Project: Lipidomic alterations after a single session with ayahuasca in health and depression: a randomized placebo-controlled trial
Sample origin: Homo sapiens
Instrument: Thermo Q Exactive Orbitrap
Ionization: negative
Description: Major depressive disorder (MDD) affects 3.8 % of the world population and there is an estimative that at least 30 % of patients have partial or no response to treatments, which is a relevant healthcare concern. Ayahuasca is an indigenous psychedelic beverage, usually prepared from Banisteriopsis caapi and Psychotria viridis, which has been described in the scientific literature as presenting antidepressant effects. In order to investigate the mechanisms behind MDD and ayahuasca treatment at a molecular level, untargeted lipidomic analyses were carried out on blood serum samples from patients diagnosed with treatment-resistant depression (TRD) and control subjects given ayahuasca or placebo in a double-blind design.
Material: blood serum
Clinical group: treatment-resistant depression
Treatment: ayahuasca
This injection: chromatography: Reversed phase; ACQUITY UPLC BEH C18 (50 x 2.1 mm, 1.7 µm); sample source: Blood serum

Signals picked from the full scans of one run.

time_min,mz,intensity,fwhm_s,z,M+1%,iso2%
8.33,246.9941,1.1e5,10,-,-,-
8.33,341.1960,1.1e5,8,-,-,-
8.33,131.0712,1.0e5,5,-,-,-
8.33,347.1713,7.6e4,11,-,-,-
8.34,217.1080,1.3e5,34,-,-,-
8.34,255.1240,1.3e5,12,-,-,-
8.34,312.2988,1.1e5,9,-,-,-
8.34,371.1703,1.1e5,21,-,-,-
8.35,145.0870,1.1e5,5,-,-,-
8.35,126.9872,1.1e5,7,-,-,-
8.35,252.9787,1.0e5,12,-,-,-
8.35,625.2358,1.0e5,4,-,-,-
8.37,465.0393,3.7e5,13,1,42,-
8.37,329.1605,1.9e5,28,-,-,-
8.37,373.1864,1.7e5,21,-,-,-
8.37,487.2094,1.6e5,9,-,-,-
8.37,276.9429,1.4e5,12,-,-,-
8.37,178.1238,8.8e4,8,-,-,-
8.38,465.2532,2.3e5,14,-,-,-
8.38,228.0454,1.9e5,24,-,-,-
8.38,790.6156,1.5e5,7,-,-,-
8.38,173.1183,1.4e5,16,-,-,-
8.38,209.0043,1.2e5,16,-,-,-
8.38,387.2032,1.1e5,6,-,-,-
8.38,418.9681,9.1e4,10,-,-,-
8.39,687.5721,2.3e5,26,-,-,-
8.39,407.2929,1.9e5,9,-,-,-
8.39,300.2626,1.2e5,10,-,-,-
8.39,224.0232,1.2e5,8,-,-,-
8.39,200.9450,1.2e5,8,-,-,-
8.39,840.5776,1.2e5,5,-,-,-
8.39,433.2091,1.1e5,15,-,-,-
8.39,330.9466,8.7e4,3,-,-,-
8.40,522.2384,2.4e5,27,-,-,-
8.40,418.9135,1.6e5,31,-,-,-
8.40,376.2960,1.5e5,7,-,-,-
8.40,446.2604,1.5e5,16,-,-,-
8.40,287.1139,1.2e5,9,-,-,-
8.40,525.3088,1.2e5,3,-,-,-
8.40,312.8989,1.1e5,7,-,-,-
8.41,438.2778,1.6e5,26,-,-,-
8.41,470.3104,1.4e5,4,-,-,-
8.41,280.9744,1.2e5,5,-,-,-
8.41,817.5783,1.2e5,12,-,-,-
8.41,859.5335,1.1e5,4,-,-,-
8.41,259.1187,9.2e4,4,-,-,-
8.43,300.0808,2.0e5,11,-,-,-
8.43,401.2187,1.9e5,15,-,-,-
8.43,474.8522,1.9e5,21,-,-,-
8.43,595.2757,1.7e5,15,-,-,-
8.43,358.9459,1.4e5,18,-,-,-
8.43,168.0301,1.4e5,18,-,-,-
8.43,490.8721,1.2e5,4,-,-,-
8.43,660.5539,1.2e5,3,-,-,-
8.43,693.3009,1.2e5,7,-,-,-
8.43,165.0408,1.1e5,12,-,-,-
8.43,301.1293,9.0e4,7,-,-,-
8.44,506.2429,4.4e5,7,1,48,-
8.44,765.2869,1.2e5,7,-,-,-
8.44,328.9592,1.1e5,4,-,-,-
8.44,149.0093,1.1e5,5,-,-,-
8.45,257.2395,1.5e5,27,-,-,-
8.45,283.1916,1.3e5,4,-,-,-
8.45,249.1496,1.2e5,12,-,-,-
8.45,415.1978,1.0e5,11,-,-,-
8.46,141.0226,3.2e5,26,-,-,-
8.46,217.0140,2.8e5,12,-,-,-
8.46,565.2675,2.0e5,13,-,-,-
8.46,345.1554,1.8e5,33,-,-,-
8.46,465.3708,1.5e5,8,-,-,-
8.47,337.2360,3.7e5,33,-,-,-
8.47,537.4877,2.1e5,24,-,-,-
8.47,267.2331,2.0e5,12,-,-,-
8.47,567.2239,1.8e5,17,-,-,-
8.47,229.1444,1.5e5,7,-,-,-
8.47,257.1031,1.4e5,17,-,-,-
8.47,390.2951,1.3e5,13,-,-,-
8.47,291.0077,9.6e4,5,-,-,-
8.49,463.2930,2.0e5,34,-,-,-
8.49,248.0801,1.9e5,23,-,-,-
8.49,285.2072,1.7e5,39,-,-,-
8.49,717.4611,1.3e5,3,-,-,-
8.49,407.1867,1.2e5,4,-,-,-
8.49,367.2612,1.2e5,6,-,-,-
8.49,149.0607,1.1e5,9,-,-,-
8.49,243.0870,1.0e5,6,-,-,-
8.50,465.5818,3.2e5,6,-,-,-
8.50,568.3618,1.9e5,9,-,-,-
8.50,327.2539,1.7e5,9,-,-,-
8.50,387.2740,1.6e5,14,-,-,-
8.50,187.1339,1.4e5,18,-,-,-
8.50,217.0896,1.4e5,12,-,-,-
8.50,146.9690,1.3e5,12,-,-,-
8.50,588.3071,1.3e5,27,-,-,-
8.50,333.1554,1.2e5,7,-,-,-
8.50,141.0542,9.9e4,8,-,-,-
8.51,460.3305,2.2e5,24,-,-,-
8.51,162.0198,2.0e5,5,-,-,-
8.51,197.9631,1.6e5,7,-,-,-
8.51,301.0108,1.3e5,9,-,-,-
8.51,188.0354,1.2e5,9,-,-,-
8.51,306.0265,1.1e5,6,-,-,-
8.51,171.0662,9.8e4,6,-,-,-
8.52,141.0118,3.1e5,7,-,-,-
8.52,466.2650,1.7e5,11,-,-,-
8.52,140.9731,1.6e5,20,-,-,-
8.52,441.0183,1.5e5,8,-,-,-
8.52,298.1565,1.4e5,34,-,-,-
8.53,470.3089,1.4e5,6,-,-,-
8.53,415.2332,1.3e5,15,-,-,-
8.53,255.9488,1.2e5,14,-,-,-
8.55,407.2649,2.7e5,52,-,-,-
8.55,202.0295,2.6e5,11,-,-,-
8.55,282.2522,1.6e5,33,-,-,-
8.55,693.3016,1.3e5,4,-,-,-
8.55,358.9458,1.2e5,8,-,-,-
8.56,465.0497,2.7e5,5,-,-,-
8.56,660.5531,2.0e5,7,-,-,-
8.56,390.9144,1.5e5,8,-,-,-
8.56,551.3429,1.3e5,15,-,-,-
8.56,245.9969,1.3e5,12,-,-,-
8.56,359.2078,1.2e5,6,-,-,-
8.56,328.9591,1.1e5,5,-,-,-
8.57,543.3212,1.7e5,6,-,-,-
8.57,241.1806,1.3e5,9,-,-,-
8.57,343.1760,1.3e5,28,-,-,-
8.57,685.5995,1.3e5,9,-,-,-
8.57,830.5901,1.2e5,6,-,-,-
8.57,231.0874,7.7e4,7,-,-,-
8.58,187.0976,1.9e5,47,-,-,-
8.58,545.0153,1.7e5,7,-,-,-
8.58,215.1289,1.7e5,42,-,-,-
8.58,203.9907,1.6e5,15,-,-,-
8.58,202.9969,1.4e5,10,-,-,-
8.58,141.0242,1.2e5,9,-,-,-
8.58,116.0799,1.2e5,27,-,-,-
8.58,221.0664,1.2e5,10,-,-,-
8.58,345.2285,1.2e5,5,-,-,-
8.58,158.9889,1.1e5,8,-,-,-
8.60,291.0076,1.9e5,9,-,-,-
8.60,548.2974,1.9e5,6,-,-,-
8.60,446.2607,1.8e5,11,-,-,-
8.60,731.4772,1.7e5,20,-,-,-
8.60,360.9771,1.6e5,17,-,-,-
8.60,457.9977,1.1e5,6,-,-,-
8.60,139.0231,9.9e4,11,-,-,-
8.61,113.0608,1.9e5,11,-,-,-
8.61,123.9020,9.9e4,12,-,-,-
8.61,255.2233,8.9e4,6,-,-,-
8.62,387.2030,1.2e5,12,-,-,-
8.63,466.3372,3.2e5,13,-,-,-
8.63,625.2871,1.8e5,6,-,-,-
8.63,364.9854,1.6e5,6,-,-,-
8.63,394.9814,1.4e5,5,-,-,-
8.63,403.1969,1.3e5,7,-,-,-
8.63,255.1237,1.2e5,7,-,-,-
8.63,412.9510,1.2e5,7,-,-,-
8.64,547.2957,2.5e5,6,-,-,-
8.67,433.3162,1.6e5,11,-,-,-
8.67,375.2031,8.7e4,4,-,-,-
8.68,297.2801,3.1e5,19,-,-,-
8.68,789.6127,2.4e5,20,-,-,-
8.68,300.0806,2.1e5,9,-,-,-
8.68,415.2333,1.8e5,12,-,-,-
8.68,532.2865,1.7e5,6,-,-,-
8.68,593.5153,1.7e5,6,-,-,-
8.68,287.0446,1.5e5,15,-,-,-
8.68,529.2693,1.5e5,12,-,-,-
8.68,301.1658,1.4e5,4,-,-,-
8.68,441.0161,1.0e5,4,-,-,-
8.68,197.3093,9.6e4,10,-,-,-
8.69,465.0342,4.5e5,14,1,33,-
8.69,423.3841,2.9e5,25,-,-,-
8.69,621.2618,2.6e5,40,-,-,-
8.69,835.5343,2.6e5,7,-,-,-
8.69,379.2520,2.2e5,16,-,-,-
8.69,174.9924,2.1e5,13,-,-,-
8.69,203.9826,1.8e5,16,-,-,-
8.69,203.0293,1.6e5,35,-,-,-
8.69,403.3247,1.5e5,6,-,-,-
8.69,387.2736,1.3e5,5,-,-,-
8.69,317.1967,1.3e5,8,-,-,-
8.69,373.0100,1.2e5,8,-,-,-
8.70,525.3093,2.2e5,54,-,-,-
8.70,830.5928,2.0e5,4,-,-,-
8.70,168.0196,1.5e5,16,-,-,-
8.70,453.3937,1.3e5,5,-,-,-
8.72,775.6130,3.1e5,32,-,-,-
8.72,463.3281,2.3e5,29,-,-,-
8.72,698.3284,2.2e5,4,-,-,-
8.72,803.2626,2.1e5,8,-,-,-
8.72,239.1287,1.9e5,27,-,-,-
8.72,100.9336,1.8e5,12,-,-,-
8.72,495.4420,1.6e5,14,-,-,-
8.72,418.3253,1.6e5,12,-,-,-
8.72,227.1288,1.5e5,6,-,-,-
8.72,931.5671,1.4e5,4,-,-,-
8.72,393.1706,1.4e5,5,-,-,-
8.72,359.2079,1.3e5,7,-,-,-
8.72,194.9888,1.0e5,7,-,-,-
